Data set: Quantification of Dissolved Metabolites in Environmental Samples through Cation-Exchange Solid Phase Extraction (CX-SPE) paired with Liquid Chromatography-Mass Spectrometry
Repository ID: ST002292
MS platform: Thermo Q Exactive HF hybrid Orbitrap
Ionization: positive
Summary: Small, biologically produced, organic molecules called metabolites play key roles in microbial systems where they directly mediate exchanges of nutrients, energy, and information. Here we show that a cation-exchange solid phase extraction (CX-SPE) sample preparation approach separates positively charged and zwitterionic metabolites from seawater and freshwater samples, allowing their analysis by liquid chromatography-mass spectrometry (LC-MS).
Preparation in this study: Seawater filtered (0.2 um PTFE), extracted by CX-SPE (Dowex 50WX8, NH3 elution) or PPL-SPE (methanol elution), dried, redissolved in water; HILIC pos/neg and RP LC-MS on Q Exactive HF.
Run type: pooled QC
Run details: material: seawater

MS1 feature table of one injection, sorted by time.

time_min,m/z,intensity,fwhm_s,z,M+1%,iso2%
0.94,335.979,2.0e4,32,-,-,-
0.94,416.215,2.0e4,23,-,-,-
0.94,194.129,2.0e4,13,-,-,-
0.94,96.058,1.8e4,30,-,-,-
0.96,431.014,8.3e4,73,-,-,-
0.96,279.160,2.4e4,12,-,-,-
0.96,108.045,2.4e4,20,-,-,-
0.98,416.021,2.2e4,9,-,-,-
0.98,226.108,2.1e4,33,-,-,-
0.98,209.129,2.0e4,5,-,-,-
0.98,220.170,1.9e4,67,-,-,-
0.98,191.129,1.8e4,14,-,-,-
0.99,139.050,3.8e4,87,-,-,-
0.99,211.297,2.8e4,30,-,-,-
1.01,506.040,2.4e4,71,-,-,-
1.01,132.056,2.2e4,52,-,-,-
1.01,137.082,2.1e4,26,-,-,-
1.01,82.049,2.1e4,35,-,-,-
1.02,678.997,2.7e4,28,-,-,-
1.02,145.076,2.6e4,70,-,-,-
1.05,318.301,2.5e4,70,-,-,-
1.05,216.124,2.3e4,9,-,-,-
1.05,161.096,2.0e4,20,-,-,-
1.05,145.097,1.9e4,25,-,-,-
1.07,163.123,1.9e4,9,-,-,-
1.07,258.243,1.7e4,13,-,-,-
1.07,308.197,1.7e4,22,-,-,-
1.10,411.261,3.1e4,76,-,-,-
1.10,179.118,2.3e4,58,-,-,-
1.10,179.064,2.1e4,39,-,-,-
1.10,152.071,1.8e4,8,-,-,-
1.12,141.114,2.2e4,18,-,-,-
1.12,289.249,1.9e4,20,-,-,-
1.12,212.165,1.8e4,8,-,-,-
1.12,240.142,1.7e4,27,-,-,-
1.12,151.123,1.6e4,9,-,-,-
1.13,355.935,4.1e4,78,-,-,-
1.13,164.118,2.1e4,26,-,-,-
1.13,432.388,1.8e4,14,-,-,-
1.15,447.160,4.5e4,49,-,-,-
1.15,234.185,1.9e4,9,-,-,-
1.15,227.748,1.8e4,11,-,-,-
1.16,227.212,9.0e4,127,1,17,-
1.16,540.535,2.6e4,51,-,-,-
1.16,299.161,2.1e4,25,-,-,-
1.16,370.234,1.9e4,17,-,-,-
1.18,105.045,1.2e5,7,-,-,-
1.18,505.121,3.1e4,68,-,-,-
1.18,126.077,2.9e4,9,-,-,-
1.18,398.994,2.3e4,34,-,-,-
1.18,158.081,2.2e4,21,-,-,-
1.18,181.109,1.8e4,6,-,-,-
1.18,461.272,1.7e4,9,-,-,-
1.21,313.996,4.6e4,87,-,-,-
1.21,403.234,2.3e4,37,-,-,-
1.21,281.150,1.9e4,34,-,-,-
1.21,217.107,1.8e4,4,-,-,-
1.23,229.118,3.4e4,78,-,-,-
1.23,229.199,2.5e4,53,-,-,-
1.24,297.192,1.9e4,16,-,-,-
1.24,289.176,1.8e4,9,-,-,-
1.26,166.086,2.2e4,30,-,-,-
1.26,141.066,2.2e4,22,-,-,-
1.26,215.103,1.8e4,14,-,-,-
1.26,176.118,1.7e4,14,-,-,-
1.27,96.058,2.2e4,18,-,-,-
1.29,210.185,2.2e4,43,-,-,-
1.29,370.186,1.9e4,9,-,-,-
1.31,397.974,6.5e4,84,-,-,-
1.31,228.233,3.2e4,86,-,-,-
1.31,255.207,2.6e4,69,-,-,-
1.31,211.297,2.2e4,9,-,-,-
1.31,167.118,2.2e4,41,-,-,-
1.32,212.898,2.4e4,15,-,-,-
1.32,177.114,2.0e4,9,-,-,-
1.34,503.124,6.0e4,74,-,-,-
1.34,453.148,2.8e4,5,-,-,-
1.34,226.122,2.6e4,24,-,-,-
1.34,209.129,2.0e4,7,-,-,-
1.34,245.079,1.9e4,15,-,-,-
1.34,410.375,1.9e4,48,-,-,-
1.34,182.190,1.8e4,7,-,-,-
1.35,315.301,3.5e4,82,-,-,-
1.35,249.124,2.8e4,73,-,-,-
1.35,226.108,2.5e4,15,-,-,-
1.35,127.050,1.9e4,8,-,-,-
1.37,721.508,7.4e4,87,1,54,-
1.37,370.963,5.8e4,80,-,-,-
1.37,554.177,5.8e4,7,1,49,-
1.37,628.195,4.9e4,6,1,51,-
1.37,702.214,2.6e4,5,-,-,-
1.37,381.110,2.3e4,15,-,-,-
1.37,463.131,2.2e4,4,-,-,-
1.37,352.321,2.1e4,6,-,-,-
1.39,440.153,1.5e5,9,1,25,-
1.39,246.243,4.2e4,88,-,-,-
1.39,223.064,2.3e4,8,-,-,-
1.39,703.215,2.1e4,5,-,-,-
1.39,226.211,2.0e4,38,-,-,-
1.39,182.118,1.9e4,6,-,-,-
1.40,356.132,4.7e4,11,-,-,-
1.40,536.166,3.2e4,14,-,-,-
1.40,468.185,3.1e4,9,-,-,-
1.42,432.118,3.9e4,7,-,-,-
1.42,393.116,3.3e4,5,-,-,-
1.42,406.204,1.9e4,15,-,-,-
1.43,308.128,4.4e4,8,-,-,-
1.43,194.129,1.9e4,16,-,-,-
1.45,386.153,1.5e5,8,1,22,-
1.45,326.085,2.8e4,7,-,-,-
1.46,393.286,5.5e4,10,-,-,-
1.46,342.116,3.6e4,5,-,-,-
1.46,295.133,3.5e4,8,-,-,-
1.46,269.175,3.5e4,7,-,-,-
1.46,252.049,3.3e4,80,-,-,-
1.46,434.313,3.1e4,8,-,-,-
1.46,364.196,2.4e4,9,-,-,-
1.46,376.260,2.2e4,5,-,-,-
1.48,341.218,8.7e4,7,-,-,-
1.48,233.117,7.7e4,21,-,-,-
1.48,141.030,2.8e4,4,-,-,-
1.48,161.096,2.7e4,17,-,-,-
1.48,421.234,2.4e4,39,-,-,-
1.50,227.103,1.1e5,8,-,-,-
1.50,328.223,5.7e4,7,-,-,-
1.50,304.176,3.4e4,14,-,-,-
1.50,306.117,2.6e4,7,-,-,-
1.51,305.115,6.8e4,10,-,-,-
1.51,422.142,5.1e4,8,-,-,-
1.51,326.175,4.7e4,7,-,-,-
1.51,388.212,3.6e4,18,-,-,-
1.51,275.164,3.6e4,12,-,-,-
1.51,342.170,3.4e4,7,-,-,-
1.51,364.212,2.9e4,11,-,-,-
1.51,343.154,2.3e4,5,-,-,-
1.53,300.217,1.4e5,7,-,-,-
1.53,292.100,1.2e5,7,-,-,-
1.53,284.222,5.1e4,9,-,-,-
1.53,312.159,4.9e4,9,-,-,-
1.53,314.085,4.9e4,7,-,-,-
1.53,293.196,4.9e4,11,-,-,-
1.53,313.212,4.3e4,6,-,-,-
1.53,401.248,4.2e4,89,-,-,-
1.53,334.201,3.4e4,13,-,-,-
1.53,279.102,3.4e4,7,-,-,-
1.54,300.159,1.5e5,9,1,25,-
1.54,219.102,1.0e5,7,-,-,-
1.54,281.117,9.8e4,9,-,-,-
1.54,405.200,7.5e4,94,-,-,-
1.54,247.165,4.9e4,10,-,-,-
1.54,277.199,4.5e4,70,-,-,-
1.54,306.170,4.4e4,24,-,-,-
1.54,287.164,4.3e4,9,-,-,-
1.54,243.138,3.7e4,8,-,-,-
1.54,310.222,3.6e4,6,-,-,-
1.54,277.143,3.4e4,11,-,-,-
1.54,287.128,3.2e4,9,-,-,-
1.54,315.159,3.0e4,11,-,-,-
1.54,360.180,2.4e4,8,-,-,-
1.56,327.207,1.2e5,12,1,30,-
1.56,314.211,1.2e5,9,-,-,-
1.56,272.143,1.1e5,16,-,-,-
1.56,195.138,9.2e4,11,-,-,-
1.56,314.175,6.7e4,17,-,-,-
1.56,239.164,6.5e4,13,-,-,-
1.56,316.191,5.9e4,15,-,-,-
1.56,273.148,5.5e4,16,-,-,-
1.56,263.107,5.3e4,7,-,-,-
1.56,416.175,4.6e4,6,-,-,-
1.56,271.133,4.3e4,11,-,-,-
1.56,186.185,4.3e4,23,-,-,-
1.56,263.128,4.0e4,11,-,-,-
1.56,297.112,3.8e4,7,-,-,-
1.56,301.143,3.8e4,10,-,-,-
1.56,322.202,3.7e4,12,-,-,-
1.56,285.149,3.6e4,7,-,-,-
1.56,126.078,3.5e4,23,-,-,-
1.56,205.144,3.5e4,6,-,-,-
1.56,251.164,3.4e4,15,-,-,-
1.56,258.207,3.2e4,7,-,-,-
1.56,306.206,3.0e4,8,-,-,-
1.56,303.159,2.9e4,10,-,-,-
1.56,336.217,2.7e4,8,-,-,-
1.57,191.128,1.4e5,8,-,-,-
1.57,206.154,9.2e4,15,-,-,-
1.57,261.149,6.7e4,14,-,-,-
1.57,269.117,6.3e4,12,-,-,-
1.57,318.170,6.1e4,43,-,-,-
1.57,185.154,5.6e4,9,-,-,-
1.57,297.162,5.6e4,18,-,-,-
1.57,289.144,4.6e4,11,-,-,-
1.57,213.148,4.6e4,7,-,-,-
1.57,608.103,4.5e4,7,-,-,-
1.57,292.191,4.0e4,16,-,-,-
1.57,257.117,4.0e4,7,-,-,-
1.57,234.170,3.6e4,6,-,-,-
1.57,277.155,3.4e4,9,-,-,-
1.57,273.112,3.4e4,11,-,-,-
1.57,216.095,2.9e4,5,-,-,-
1.59,119.086,5.0e4,43,-,-,-
1.61,247.133,9.9e4,10,-,-,-
1.61,239.111,8.3e4,11,-,-,-
1.61,241.132,6.5e4,9,-,-,-
1.61,221.154,6.4e4,10,-,-,-
1.61,235.133,5.6e4,9,-,-,-
1.61,298.144,5.2e4,24,-,-,-
1.61,171.138,5.2e4,9,-,-,-
1.61,294.170,5.1e4,32,-,-,-
1.61,286.201,4.5e4,16,-,-,-
1.61,280.212,3.8e4,7,-,-,-
1.61,193.159,3.7e4,12,-,-,-
1.61,272.129,2.9e4,8,-,-,-
1.62,233.154,1.3e5,13,-,-,-
1.62,181.122,1.2e5,14,-,-,-
1.62,127.016,9.3e4,7,-,-,-
1.62,235.154,9.3e4,10,-,-,-
1.62,205.086,9.1e4,7,-,-,-
1.62,259.133,7.6e4,11,-,-,-
1.62,326.254,7.6e4,12,-,-,-
1.62,225.149,7.3e4,16,-,-,-
1.62,202.144,7.3e4,10,-,-,-
1.62,246.170,7.2e4,16,-,-,-
1.62,259.148,5.9e4,12,-,-,-
1.62,109.065,5.6e4,12,-,-,-
1.62,509.432,5.6e4,17,-,-,-
1.62,264.196,5.4e4,19,-,-,-
1.62,237.149,4.9e4,17,-,-,-
1.62,157.122,4.8e4,10,-,-,-
1.62,308.186,4.8e4,26,-,-,-
1.62,275.128,4.8e4,13,-,-,-
1.62,290.175,4.4e4,19,-,-,-
1.62,249.170,4.3e4,6,-,-,-
1.62,302.139,4.2e4,44,-,-,-
1.62,299.128,4.0e4,8,-,-,-
1.62,139.112,3.9e4,7,-,-,-
1.62,263.164,3.6e4,9,-,-,-
1.62,324.238,3.6e4,7,-,-,-
1.62,251.127,3.4e4,7,-,-,-
1.62,370.186,2.7e4,12,-,-,-
1.64,249.112,1.0e5,6,-,-,-
1.64,192.138,9.8e4,20,-,-,-
1.64,230.140,9.0e4,18,-,-,-
1.64,217.122,8.4e4,11,-,-,-
1.64,313.142,7.7e4,14,-,-,-
1.64,252.217,7.3e4,8,-,-,-
1.64,286.180,7.0e4,14,-,-,-
1.64,251.107,6.7e4,12,-,-,-
1.64,245.118,6.4e4,12,-,-,-
1.64,191.164,6.3e4,11,-,-,-
1.64,172.170,6.2e4,11,-,-,-
1.64,121.101,5.9e4,29,-,-,-
1.64,95.050,5.8e4,13,-,-,-
1.64,105.070,5.1e4,35,-,-,-
1.64,215.107,5.1e4,6,-,-,-
1.64,216.159,4.9e4,8,-,-,-
1.64,656.254,4.6e4,62,-,-,-
1.64,308.222,4.5e4,15,-,-,-
1.64,258.170,4.3e4,11,-,-,-
1.64,425.179,4.3e4,15,-,-,-
1.64,221.139,4.2e4,6,-,-,-
1.64,252.181,4.0e4,5,-,-,-
1.64,229.123,4.0e4,6,-,-,-
1.64,217.162,4.0e4,5,-,-,-
1.64,186.222,3.9e4,67,-,-,-
1.64,278.212,3.8e4,11,-,-,-
1.64,197.154,3.8e4,9,-,-,-
1.64,249.149,3.6e4,14,-,-,-
1.64,274.165,3.4e4,7,-,-,-
1.65,173.081,1.1e5,8,-,-,-
1.65,125.096,4.4e4,8,-,-,-
1.65,330.170,3.3e4,18,-,-,-
1.67,284.186,7.2e4,16,-,-,-
1.67,171.102,6.6e4,8,-,-,-
1.67,111.081,6.4e4,27,-,-,-
1.67,188.128,6.3e4,8,-,-,-
1.67,371.195,4.6e4,10,-,-,-
1.67,253.144,4.0e4,7,-,-,-
1.67,229.144,3.9e4,9,-,-,-
1.67,245.096,3.4e4,5,-,-,-
1.68,115.076,1.1e5,13,-,-,-
1.68,219.138,9.4e4,12,-,-,-
1.68,234.134,8.9e4,10,-,-,-
1.68,302.175,7.9e4,17,-,-,-
1.68,169.086,7.2e4,10,-,-,-
1.68,145.122,6.2e4,7,-,-,-
1.68,209.118,5.8e4,10,-,-,-
1.68,236.149,5.5e4,8,-,-,-
1.68,219.123,5.4e4,8,-,-,-
1.68,332.186,4.9e4,17,-,-,-
1.68,274.201,4.6e4,10,-,-,-
1.68,240.181,3.3e4,5,-,-,-
1.70,225.196,1.5e5,17,-,-,-
1.70,322.122,1.3e5,6,-,-,-
1.70,205.123,1.3e5,12,-,-,-
1.70,224.201,1.2e5,16,-,-,-
1.70,564.360,1.2e5,14,-,-,-
1.70,211.097,1.1e5,9,-,-,-
1.70,225.095,7.7e4,14,-,-,-
1.70,294.207,7.3e4,18,-,-,-
1.70,97.065,7.0e4,44,-,-,-
1.70,183.138,5.4e4,9,-,-,-
1.70,278.175,5.3e4,29,-,-,-
1.70,227.128,5.2e4,11,-,-,-
1.70,232.119,5.1e4,37,-,-,-
1.70,278.139,5.1e4,10,-,-,-
1.70,261.112,4.9e4,14,-,-,-
1.70,292.154,4.5e4,25,-,-,-
1.70,79.042,4.4e4,100,-,-,-
1.70,244.155,4.3e4,11,-,-,-
1.70,147.102,4.2e4,4,-,-,-
1.70,304.191,4.0e4,22,-,-,-
1.72,167.107,1.5e5,14,-,-,-
1.72,230.175,1.3e5,8,-,-,-
1.72,204.087,1.0e5,6,-,-,-
1.72,105.034,9.9e4,15,-,-,-
1.72,173.165,9.9e4,9,-,-,-
1.72,209.154,9.0e4,20,-,-,-
1.72,211.133,8.9e4,14,-,-,-
1.72,203.107,8.2e4,15,-,-,-
1.72,227.164,8.0e4,8,-,-,-
1.72,280.191,8.0e4,21,-,-,-
1.72,264.160,7.8e4,30,-,-,-
1.72,192.102,7.6e4,11,-,-,-
1.72,148.097,7.6e4,7,-,-,-
1.72,262.144,7.4e4,40,-,-,-
1.72,169.123,7.1e4,10,-,-,-
1.72,296.243,6.8e4,8,-,-,-
1.72,244.134,6.7e4,37,-,-,-
1.72,223.133,6.3e4,10,-,-,-
1.72,193.122,6.1e4,15,-,-,-
1.72,288.159,6.0e4,17,-,-,-
1.72,151.112,5.9e4,20,-,-,-
1.72,123.117,5.9e4,22,-,-,-
1.72,254.160,5.1e4,4,-,-,-
1.72,358.244,4.9e4,7,-,-,-
1.72,268.212,4.6e4,8,-,-,-
1.72,215.147,4.4e4,9,-,-,-
1.72,320.186,4.4e4,18,-,-,-
1.72,245.186,4.1e4,4,-,-,-
1.72,150.128,4.0e4,16,-,-,-
1.72,175.112,3.8e4,14,-,-,-
1.72,243.102,3.7e4,7,-,-,-
1.72,216.123,3.4e4,10,-,-,-
1.73,89.072,1.3e5,11,-,-,-
1.73,211.079,8.2e4,8,-,-,-
1.73,234.149,8.1e4,20,-,-,-
1.73,197.100,7.7e4,10,-,-,-
1.73,314.218,7.6e4,7,-,-,-
1.73,189.091,7.6e4,18,-,-,-
1.73,232.170,7.3e4,16,-,-,-
1.73,342.080,6.8e4,7,-,-,-
1.73,197.117,6.6e4,18,-,-,-
1.73,274.144,6.5e4,16,-,-,-
1.73,177.091,6.3e4,15,-,-,-
1.73,172.147,6.1e4,7,-,-,-
1.73,107.086,5.8e4,47,-,-,-
1.73,195.102,5.7e4,14,-,-,-
1.73,133.101,5.5e4,16,-,-,-
1.73,353.207,5.5e4,25,-,-,-
1.73,290.160,5.2e4,7,-,-,-
1.73,170.027,5.1e4,14,-,-,-
1.73,218.154,4.9e4,17,-,-,-
1.73,223.116,4.9e4,6,-,-,-
1.73,256.155,4.7e4,17,-,-,-
1.73,304.154,4.6e4,17,-,-,-
1.73,208.155,4.6e4,15,-,-,-
1.73,260.165,4.5e4,25,-,-,-
1.73,221.117,4.5e4,10,-,-,-
1.73,237.132,4.1e4,7,-,-,-
1.73,220.170,3.7e4,7,-,-,-
1.73,247.097,3.7e4,6,-,-,-
1.75,209.100,1.0e5,12,-,-,-
1.75,87.045,9.7e4,16,-,-,-
1.75,237.170,9.2e4,9,-,-,-
1.75,253.086,8.8e4,6,-,-,-
1.75,250.180,8.1e4,20,-,-,-
1.75,248.128,7.4e4,22,-,-,-
1.75,246.149,7.3e4,18,-,-,-
1.75,136.112,6.6e4,15,-,-,-
1.75,210.058,6.3e4,25,-,-,-
1.75,322.186,6.3e4,5,-,-,-
1.75,240.160,5.2e4,25,-,-,-
1.75,262.180,4.8e4,17,-,-,-
1.75,296.186,4.7e4,20,-,-,-
1.75,348.180,4.0e4,10,-,-,-
1.76,213.160,1.3e5,9,-,-,-
1.76,230.085,1.3e5,8,-,-,-
1.76,250.144,1.2e5,19,-,-,-
1.76,270.191,1.2e5,7,-,-,-
1.76,248.165,7.8e4,22,-,-,-
1.76,235.075,7.3e4,8,-,-,-
1.76,345.169,5.8e4,5,-,-,-
1.76,202.123,5.7e4,17,-,-,-
1.76,216.138,4.4e4,11,-,-,-
1.78,183.102,1.4e5,8,-,-,-
1.78,163.112,1.0e5,9,-,-,-
1.78,266.175,9.8e4,14,-,-,-
1.78,150.091,9.4e4,9,-,-,-
1.78,253.165,9.3e4,8,-,-,-
1.78,252.160,9.0e4,26,-,-,-
